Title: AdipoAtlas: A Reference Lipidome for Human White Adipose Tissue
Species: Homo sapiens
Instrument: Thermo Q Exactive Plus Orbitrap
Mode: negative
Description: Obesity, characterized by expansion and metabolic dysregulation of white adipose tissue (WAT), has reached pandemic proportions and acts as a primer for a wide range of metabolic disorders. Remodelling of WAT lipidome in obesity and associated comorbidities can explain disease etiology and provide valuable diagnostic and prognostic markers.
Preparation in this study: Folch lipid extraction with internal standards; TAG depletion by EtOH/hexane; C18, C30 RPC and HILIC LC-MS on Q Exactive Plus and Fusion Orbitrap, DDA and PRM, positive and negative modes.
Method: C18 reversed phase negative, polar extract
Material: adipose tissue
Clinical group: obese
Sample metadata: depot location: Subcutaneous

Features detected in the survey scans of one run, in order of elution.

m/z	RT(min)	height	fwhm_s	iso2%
244.888	12.47	6.1e4	156	-
312.875	12.50	5.4e4	32	-
310.931	12.51	8.3e5	4	-
333.938	12.51	8.6e4	31	-
572.852	12.54	1.1e5	25	-
578.869	12.54	9.7e4	27	-
236.759	12.54	5.4e4	22	-
364.878	12.54	5.0e4	27	-
850.553	12.54	4.1e4	12	-
310.931	12.54	8.8e5	4	-
372.901	12.54	1.5e5	146	-
955.594	12.54	1.2e5	8	-
520.849	12.54	7.6e4	26	-
506.861	12.54	5.5e4	23	-
259.934	12.54	5.4e4	29	-
724.873	12.54	5.1e4	25	-
225.897	12.54	4.1e4	12	-
158.978	12.55	6.7e5	30	-
230.766	12.55	1.4e5	25	-
588.837	12.55	6.1e4	25	-
284.925	12.55	4.9e4	28	-
216.937	12.56	6.8e4	20	-
469.913	12.56	5.6e4	26	-
512.878	12.56	4.8e4	27	-
226.963	12.57	8.0e4	25	-
486.416	12.57	7.8e4	10	-
656.825	12.57	4.6e4	24	-
498.847	12.57	4.4e4	24	-
243.953	12.58	4.0e4	23	-
265.951	12.59	6.3e4	27	-
444.891	12.60	5.9e4	28	-
298.887	12.60	5.0e4	30	-
432.865	12.60	3.8e4	27	-
656.885	12.60	9.1e4	26	-
712.839	12.61	6.8e4	24	-
395.908	12.61	5.6e4	28	-
288.936	12.62	1.3e5	146	-
304.914	12.64	2.3e5	151	-
232.764	12.64	1.5e5	23	-
786.843	12.64	5.6e4	21	-
354.909	12.64	4.0e4	24	-
438.874	12.65	5.7e4	26	-
228.903	12.65	5.2e4	28	-
718.856	12.66	1.0e5	24	-
352.912	12.66	7.3e4	27	-
708.826	12.66	4.3e4	22	-
328.904	12.66	4.3e4	31	-
957.610	12.67	1.4e5	9	-
142.896	12.67	1.0e5	376	-
148.950	12.67	6.4e4	150	-
170.833	12.67	4.5e4	26	-
580.866	12.67	4.2e4	22	-
566.834	12.68	4.2e4	23	-
215.868	12.69	4.3e4	25	-
640.839	12.71	6.4e4	25	-
628.874	12.71	4.3e4	22	-
310.931	12.72	8.6e5	9	-
234.761	12.72	1.2e5	24	-
566.903	12.72	6.5e4	25	-
447.909	12.72	5.8e4	29	-
666.842	12.72	5.3e4	22	-
646.857	12.72	5.1e4	26	-
780.826	12.72	4.6e4	20	-
574.849	12.72	3.8e4	24	-
634.822	12.73	4.3e4	3	-
358.861	12.73	4.2e4	23	-
594.854	12.73	3.9e4	27	-
296.890	12.73	8.0e4	31	-
167.837	12.73	5.1e4	22	-
604.362	12.77	8.9e4	11	-
409.311	12.80	7.9e4	13	-
759.490	12.85	4.0e5	16	-
828.482	12.85	8.6e4	15	-
593.406	12.85	7.8e4	11	-
821.461	12.85	5.1e4	13	-
694.512	12.85	4.2e4	14	-
957.436	12.85	4.1e4	17	-
963.453	12.86	5.1e4	18	-
158.978	12.87	5.9e5	3	-
134.866	12.88	4.4e5	10	-
827.478	12.88	1.7e5	18	-
867.543	12.88	6.9e4	10	-
1054.516	12.88	6.5e4	12	-
681.474	12.88	6.0e4	14	-
749.462	12.88	4.6e4	13	-
918.541	12.89	8.0e5	10	15
206.973	12.89	4.7e5	117	-
804.546	12.89	2.5e5	10	14
986.528	12.89	1.9e5	11	15
760.494	12.89	1.8e5	14	-
841.528	12.89	1.7e5	11	-
842.521	12.89	1.2e5	10	-
256.955	12.89	1.0e5	37	-
631.479	12.89	6.8e4	11	-
221.025	12.89	6.6e4	59	-
896.469	12.89	4.9e4	16	-
908.512	12.90	7.7e4	11	31
1002.493	12.91	3.9e4	9	-
840.524	12.94	3.5e5	11	-
895.465	12.94	8.2e4	18	-
173.926	12.94	5.9e4	81	-
158.978	13.07	6.8e5	11	-
717.519	13.12	8.2e4	16	-
167.837	13.12	4.6e4	13	-
216.937	13.18	5.8e4	7	-
170.833	13.19	4.8e4	13	-
310.931	13.20	8.4e5	36	-
746.459	13.29	1.4e5	12	-
748.455	13.29	4.7e4	9	-
679.475	13.30	5.7e5	12	-
824.476	13.30	3.3e5	11	13
802.478	13.30	2.6e5	12	-
136.862	13.30	2.6e5	450	-
706.494	13.30	2.0e5	11	-
758.494	13.30	1.8e5	10	-
740.394	13.30	5.5e4	12	-
814.447	13.30	5.3e4	10	-
740.462	13.30	4.3e4	11	-
772.462	13.30	4.0e4	11	-
680.468	13.31	4.2e5	12	-
642.493	13.31	2.2e5	11	-
714.496	13.31	4.7e4	9	-
690.507	13.33	7.4e5	10	-
681.472	13.33	1.9e5	12	-
750.423	13.33	6.3e4	11	-
688.469	13.33	3.9e4	11	-
705.491	13.35	4.7e5	11	-
803.481	13.35	1.5e5	11	-
643.497	13.35	9.0e4	11	-
747.463	13.35	7.1e4	11	-
818.459	13.36	4.4e4	10	-
583.884	13.38	4.5e4	91	-
136.863	13.42	7.8e5	68	-
216.937	13.43	5.2e4	10	-
310.931	13.48	8.5e5	6	-
230.900	13.51	3.8e4	67	-
310.931	13.52	9.2e5	3	-
588.837	13.52	7.8e4	68	-
364.938	13.52	7.2e4	87	-
498.847	13.52	4.9e4	59	-
531.883	13.52	4.7e4	60	-
284.925	13.56	5.4e4	80	-
228.963	13.59	8.9e4	126	-
566.834	13.59	4.2e4	63	-
530.867	13.60	9.2e4	99	-
380.863	13.60	4.7e4	71	-
129.976	13.62	3.5e5	109	-
572.852	13.62	1.2e5	94	-
374.906	13.63	2.4e5	106	-
510.881	13.63	1.7e5	96	-
444.891	13.63	8.1e4	95	-
216.937	13.63	7.2e4	18	-
295.954	13.63	4.9e4	59	-
463.896	13.63	4.5e4	94	-
508.876	13.64	2.0e5	108	-
644.851	13.64	1.2e5	98	-
566.903	13.64	7.7e4	99	-
146.966	13.65	1.4e5	58	-
332.922	13.65	9.4e4	112	-
296.890	13.65	8.9e4	91	-
424.912	13.65	8.4e4	108	-
656.825	13.65	4.6e4	71	-
430.860	13.65	3.8e4	57	-
102.957	13.66	4.5e5	116	-
119.947	13.66	1.1e5	64	-
310.931	13.67	9.1e5	13	-
232.764	13.67	1.7e5	79	-
520.849	13.67	7.6e4	99	-
506.861	13.67	5.6e4	76	-
134.866	13.68	4.7e5	9	-
234.761	13.68	1.3e5	59	-
453.926	13.68	6.6e4	99	-
326.904	13.68	4.2e4	47	-
302.899	13.69	5.9e4	79	-
169.833	13.69	4.0e4	53	-
370.887	13.70	8.8e4	104	-
598.855	13.70	8.4e4	94	-
167.837	13.70	5.4e4	54	-
574.849	13.70	4.5e4	62	-
396.891	13.72	5.8e4	86	-
176.923	13.72	4.0e4	108	-
714.844	13.72	3.9e4	66	-
316.887	13.75	1.1e5	104	-
243.953	13.78	4.2e4	53	-
394.892	13.79	1.1e5	111	-
462.880	13.81	7.8e4	107	-
310.931	13.82	9.4e5	8	-
362.941	13.82	4.6e5	190	-
400.909	13.82	9.7e4	107	-
621.437	13.82	6.9e4	10	-
312.875	13.82	5.8e4	78	-
292.987	13.82	4.0e4	60	-
580.866	13.82	4.0e4	62	-
300.902	13.82	1.7e5	108	-
240.929	13.82	1.2e5	107	-
144.895	13.82	4.1e4	112	-
537.900	13.82	4.0e4	79	-
317.951	13.85	1.0e5	113	-
216.937	13.85	7.3e4	32	-
442.894	13.87	2.1e5	105	-
308.916	13.87	1.5e5	107	-
430.928	13.88	1.3e5	105	-
327.921	13.88	5.0e4	99	-
306.919	13.89	4.2e5	107	-
197.963	13.89	7.9e4	65	-
239.949	13.91	4.2e4	55	-
170.944	13.92	9.5e4	107	-
708.826	13.92	4.9e4	59	-
500.853	13.92	4.5e4	64	-
378.918	13.93	1.2e6	149	-
588.898	13.93	2.9e5	95	-
440.889	13.93	2.3e5	143	-
468.897	13.93	1.2e5	100	-
498.916	13.93	9.8e4	98	-
356.924	13.93	6.8e4	100	-
170.833	13.93	4.9e4	54	-
404.882	13.93	4.6e4	43	-
458.869	13.93	3.8e4	81	-
384.935	13.94	8.6e5	113	-
452.923	13.94	6.9e5	108	-
446.906	13.94	6.8e5	111	-
514.893	13.94	5.9e5	105	-
520.910	13.94	4.4e5	104	-
582.881	13.94	4.0e5	99	-
294.953	13.94	3.8e5	192	-
504.864	13.94	1.6e5	95	-
230.766	13.94	1.5e5	78	-
311.934	13.94	7.2e4	114	-
560.886	13.94	7.0e4	96	-
401.925	13.94	7.0e4	90	-
228.903	13.94	5.7e4	79	-
236.759	13.94	4.5e4	63	-
352.912	13.94	9.8e4	76	-
512.878	13.94	6.6e4	70	-
298.887	13.95	5.7e4	71	-
469.913	13.95	5.5e4	100	-
310.931	13.98	9.0e5	15	-
376.904	13.98	9.0e4	105	-
323.909	13.98	4.0e4	65	-
576.864	13.99	1.8e5	103	-
578.869	13.99	1.2e5	96	-
646.856	13.99	6.9e4	91	-
265.951	14.01	6.5e4	105	-
536.884	14.01	9.6e4	99	-
515.897	14.02	7.0e4	91	-
385.939	14.02	6.6e4	107	-
628.874	14.02	4.8e4	94	-
594.854	14.04	5.2e4	76	-
734.829	14.04	4.0e4	79	-
108.935	14.05	2.1e5	155	-
451.292	14.05	1.2e5	33	-
364.878	14.07	4.8e4	76	-
104.954	14.07	1.7e5	110	-
640.839	14.07	7.0e4	94	-
769.503	14.07	4.3e4	19	-
322.904	14.12	1.9e5	107	-
492.899	14.12	8.4e4	96	-
526.867	14.12	7.5e4	92	-
666.842	14.12	5.4e4	97	-
521.914	14.12	4.9e4	76	-
354.909	14.12	4.4e4	58	-
250.965	14.12	4.2e4	61	-
175.969	14.12	3.9e4	63	-
432.865	14.14	4.3e4	72	-
368.889	14.14	2.3e5	107	-
249.964	14.19	8.8e4	228	-
238.932	14.20	3.8e5	110	-
288.900	14.20	3.8e4	49	-
333.938	14.22	1.0e5	104	-
356.888	14.22	4.2e4	111	-
438.874	14.25	6.0e4	75	-
310.931	14.26	9.0e5	32	-
254.917	14.26	2.6e5	116	-
363.942	14.26	5.4e4	84	-
379.922	14.28	8.4e4	106	-
216.937	14.29	6.6e4	5	-
436.877	14.30	1.7e5	104	-
160.976	14.32	1.2e5	651	-
526.466	14.35	4.8e4	10	-
604.872	14.36	7.0e4	76	-
526.424	14.36	5.2e4	9	-
545.444	14.37	4.6e4	12	-
458.879	14.39	9.4e4	102	-
786.843	14.40	7.5e4	70	-
724.873	14.40	6.9e4	72	-
543.438	14.41	8.9e5	12	-
650.868	14.41	2.2e5	96	-
480.442	14.41	2.0e5	10	-
640.425	14.41	1.7e5	12	-
552.444	14.41	1.7e5	12	-
712.839	14.41	7.9e4	93	-
596.411	14.41	5.5e4	13	-
625.365	14.41	4.4e4	14	-
158.975	14.42	8.4e5	100	-
134.866	14.42	7.6e5	9	-
718.856	14.42	1.2e5	88	-
634.891	14.42	5.4e4	21	-
551.448	14.42	4.6e4	12	-
672.859	14.42	4.3e4	15	-
390.892	14.43	1.3e5	104	-
116.928	14.44	1.7e5	111	-
594.435	14.45	1.1e5	12	-
216.937	14.45	5.2e4	7	-
792.860	14.45	4.7e4	18	-
570.474	14.45	4.2e4	11	-
518.425	14.46	1.3e5	11	-
656.885	14.46	1.2e5	79	-
402.885	14.46	7.1e4	96	-
854.830	14.46	4.6e4	12	-
780.826	14.46	4.8e4	66	-
615.336	14.46	4.1e4	14	-
318.952	14.47	3.8e4	41	-
189.008	14.52	6.2e4	67	-
216.937	14.52	5.9e4	5	-
696.861	14.52	3.8e4	25	-
1207.766	14.54	6.8e4	9	-
552.463	14.57	1.9e5	10	-
1208.770	14.57	6.2e4	8	-
542.434	14.58	5.1e4	10	-
819.518	14.61	5.6e4	10	-
709.506	14.61	5.5e4	12	30
855.509	14.62	2.0e5	14	-
788.525	14.62	1.9e5	13	-
923.497	14.62	1.1e5	15	17
991.484	14.62	7.5e4	12	-
659.511	14.62	6.4e4	9	-
693.471	14.62	5.4e4	20	-
917.480	14.62	5.1e4	12	-
985.467	14.62	4.3e4	10	-
134.875	14.62	3.9e4	25	-
160.976	14.66	1.1e5	14	-
777.493	14.66	4.0e4	12	-
787.522	14.67	4.0e5	14	-
1059.471	14.67	4.2e4	13	-
849.493	14.67	4.1e4	12	-
789.528	14.67	4.0e4	16	-
228.963	14.73	8.2e4	35	-
134.865	14.80	1.1e6	4	-
949.512	14.80	1.2e5	19	20
813.538	14.81	5.0e5	18	-
881.525	14.81	2.5e5	18	-
735.521	14.81	6.3e4	19	40
722.498	14.81	5.5e4	16	-
1151.705	14.81	4.7e4	9	-
746.508	14.82	4.2e4	17	-
160.976	14.84	1.1e5	4	-
685.526	14.84	7.5e4	11	-
943.495	14.84	5.2e4	15	-
803.509	14.84	5.2e4	18	-
871.497	14.84	4.1e4	15	-
882.528	14.86	1.2e5	16	-
814.541	14.87	2.2e5	17	-
653.515	14.87	1.6e5	10	-
115.021	14.87	4.8e4	20	-
135.011	14.87	4.6e4	99	-
1011.482	14.87	3.9e4	20	-
875.508	14.90	5.9e4	15	-
1085.486	14.90	3.9e4	23	-
686.529	14.90	3.9e4	12	-
795.518	14.90	1.0e5	11	-
1017.499	14.90	7.2e4	19	-
815.544	14.90	6.8e4	12	-
748.513	14.97	1.6e5	18	-
627.380	14.99	5.7e4	13	-
134.866	15.01	8.1e5	9	-
554.459	15.01	4.1e5	12	-
482.457	15.01	2.5e5	10	9
547.460	15.01	5.8e4	12	-
132.118	15.01	4.9e4	9	-
469.913	15.01	4.2e4	13	-
520.432	15.03	1.2e6	11	6
520.441	15.03	1.8e5	10	-
553.463	15.03	1.1e5	10	-
718.855	15.03	7.7e4	32	-
643.444	15.03	6.8e4	13	-
598.427	15.04	7.1e4	10	-
216.937	15.04	4.8e4	6	-
519.438	15.05	1.2e6	11	-
545.453	15.05	9.0e5	13	-
596.451	15.05	2.9e5	11	-
642.441	15.05	1.7e5	12	-
786.843	15.05	4.4e4	27	-
528.487	15.07	8.0e4	2	-
546.457	15.08	2.9e5	13	-
528.445	15.08	9.7e4	9	-
572.489	15.08	8.6e4	19	-
637.520	15.08	4.1e4	10	-
772.521	15.09	1.3e5	13	-
798.529	15.09	1.3e5	9	-
874.560	15.09	7.4e4	15	-
857.518	15.13	1.3e5	10	20
216.937	15.16	4.9e4	5	-
771.518	15.17	2.3e5	16	-
883.534	15.20	1.8e5	10	15
265.951	15.20	5.2e4	40	-
540.463	15.20	5.0e4	9	-
588.837	15.20	4.5e4	32	-
839.505	15.20	4.2e4	15	-
146.966	15.22	9.5e4	33	-
656.885	15.23	8.8e4	58	-
